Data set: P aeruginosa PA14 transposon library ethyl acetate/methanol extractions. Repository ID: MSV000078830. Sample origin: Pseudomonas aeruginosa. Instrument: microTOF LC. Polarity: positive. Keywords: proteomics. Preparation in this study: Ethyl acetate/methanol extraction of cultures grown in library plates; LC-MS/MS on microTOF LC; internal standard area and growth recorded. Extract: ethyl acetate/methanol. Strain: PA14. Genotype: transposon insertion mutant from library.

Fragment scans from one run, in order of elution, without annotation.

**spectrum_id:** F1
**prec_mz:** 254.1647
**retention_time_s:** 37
# m/z,Abundance
195.1131,100
167.1174,20
194.1257,12
196.1139,10
125.0725,9
234.9477,7
98.0568,7
122.0990,5
120.0860,4
216.9417,3
70.0621,3
164.1134,3
198.9302,3
166.1365,3
178.0417,3
197.1279,2
141.1056,2
216.0788,2
99.0723,2
END

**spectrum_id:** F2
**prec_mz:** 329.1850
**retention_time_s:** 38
# m/z,Abundance
120.0797,100
166.0814,26
213.1243,20
197.0653,13
214.1194,13
231.1131,13
131.0472,12
174.0415,12
82.0638,11
136.0708,11
72.0804,10
87.0988,9
230.0329,9
226.1151,8
146.0932,8
289.0002,7
230.1178,7
215.1306,5
END

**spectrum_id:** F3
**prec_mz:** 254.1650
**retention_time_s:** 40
# m/z,Abundance
195.1124,100
167.1173,22
196.1153,18
125.0726,11
98.0610,7
254.1611,6
168.1237,6
198.9256,6
154.0650,5
237.1376,3
194.1273,3
93.0383,3
70.0653,3
234.9464,3
100.0708,3
221.0920,3
122.0979,2
166.0542,2
153.0664,2
237.9497,2
179.1660,2
END

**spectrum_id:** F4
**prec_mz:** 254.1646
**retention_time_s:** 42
# m/z,Abundance
195.1131,100
167.1183,23
125.0696,10
196.1143,9
254.1628,6
122.0988,4
98.0566,3
197.1204,3
126.0783,3
134.0926,3
234.9462,3
99.0658,3
168.1303,2
166.1362,2
237.1382,2
194.1354,2
138.9632,2
END

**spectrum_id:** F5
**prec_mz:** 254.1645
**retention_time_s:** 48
# m/z,Abundance
195.1143,100
167.1190,11
125.0707,11
168.1189,6
234.9516,6
194.1200,4
164.1136,3
126.0682,3
197.1193,3
147.1354,3
153.0622,3
122.0910,3
191.0280,3
216.9394,2
108.0676,2
138.0935,2
196.1153,2
END

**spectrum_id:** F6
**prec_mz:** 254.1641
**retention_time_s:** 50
# m/z,Abundance
195.1137,100
167.1185,29
125.0740,14
98.0570,13
234.9531,12
122.0908,7
71.0399,7
177.0908,7
70.0655,7
174.9935,6
194.1282,6
72.0806,6
112.0800,5
200.9322,5
196.1316,5
217.9385,5
192.9624,5
202.9067,5
96.0443,4
154.0734,4
235.9643,4
END

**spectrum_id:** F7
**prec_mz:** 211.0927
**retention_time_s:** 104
# m/z,Abundance
168.0670,100
183.0913,95
196.0602,37
169.0732,31
93.0385,16
110.0697,13
192.1574,13
197.0657,13
155.8268,13
83.0601,12
149.0747,12
182.0790,12
181.0797,11
180.0720,10
126.0897,10
103.9659,9
109.0705,9
166.0629,9
167.0624,9
138.1460,8
205.0824,8
162.1030,8
END

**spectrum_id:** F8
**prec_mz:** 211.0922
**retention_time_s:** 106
# m/z,Abundance
168.0702,100
196.0634,65
183.0898,30
169.0704,22
197.0673,21
110.0712,20
184.0971,11
115.0481,9
138.1281,9
132.0636,7
81.0450,7
194.0795,7
95.0536,6
166.1203,6
170.0704,6
141.0528,6
93.0446,5
116.0691,5
130.0496,5
164.0565,5
120.0792,5
182.0875,5
119.0546,5
176.0827,5
84.9588,4
END

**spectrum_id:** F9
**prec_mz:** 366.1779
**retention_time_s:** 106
# m/z,Abundance
203.1068,100
110.0708,41
119.0477,26
235.1210,20
204.1033,17
223.1514,17
136.0755,16
86.0965,16
70.0601,16
156.0759,15
283.0288,12
229.1544,11
251.1418,11
177.0821,10
116.0691,10
157.0944,10
252.0764,10
184.1144,9
330.1943,9
141.1134,9
207.0954,9
252.1574,9
81.0450,9
83.0601,9
130.0787,9
216.0885,8
91.0510,8
259.0768,8
276.1227,8
299.0777,8
183.1125,7
221.1020,7
279.1283,7
202.0811,7
304.2365,7
95.0784,7
END

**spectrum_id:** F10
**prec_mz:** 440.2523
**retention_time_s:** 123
# m/z,Abundance
212.1043,100
183.1480,43
213.0969,23
230.1149,23
184.1059,22
310.1392,20
327.1623,19
325.1920,18
196.0613,16
86.0954,14
167.0875,14
229.1506,14
266.1526,11
211.1508,10
169.1356,9
307.1622,8
326.2184,8
357.1788,8
168.0865,8
139.0841,8
265.1137,8
264.1331,8
193.1307,7
239.1318,7
308.1571,7
70.0632,7
227.1040,7
231.1296,7
200.1559,7
127.0938,6
152.1097,6
278.1391,6
326.0381,6
187.1106,6
245.1423,6
298.1968,6
END

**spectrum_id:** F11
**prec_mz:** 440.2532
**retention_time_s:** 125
# m/z,Abundance
212.1025,100
196.0622,45
167.0813,34
327.1678,32
213.0908,23
230.1153,23
211.1479,21
171.0775,19
229.1621,17
244.1596,16
183.1528,14
310.1413,11
326.1836,11
184.1113,10
307.1762,10
187.1034,9
195.0789,9
256.1310,9
197.0679,8
286.1655,8
239.1418,7
440.2534,7
325.1951,7
151.0895,7
263.1043,7
308.1604,6
175.1792,6
126.0759,6
200.1380,6
254.1253,6
209.1003,6
267.1201,6
293.0790,6
358.2037,6
188.1060,5
198.1423,5
END

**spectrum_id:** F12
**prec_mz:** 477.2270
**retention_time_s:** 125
# m/z,Abundance
378.1281,100
237.1229,81
229.1492,70
214.0518,45
249.0952,42
151.0642,38
379.1321,26
157.1009,25
150.0588,25
263.0603,24
262.1334,21
138.0519,19
304.1482,19
235.0669,19
176.0790,18
281.0743,17
153.0625,16
215.1483,15
181.0915,14
139.9993,13
168.1395,13
163.0867,13
169.0664,13
111.0500,13
183.1129,13
251.0457,13
312.1887,13
199.1151,12
188.0798,12
117.1017,12
217.0788,12
348.1731,12
253.1147,11
185.0926,11
346.1536,11
168.0721,11
END
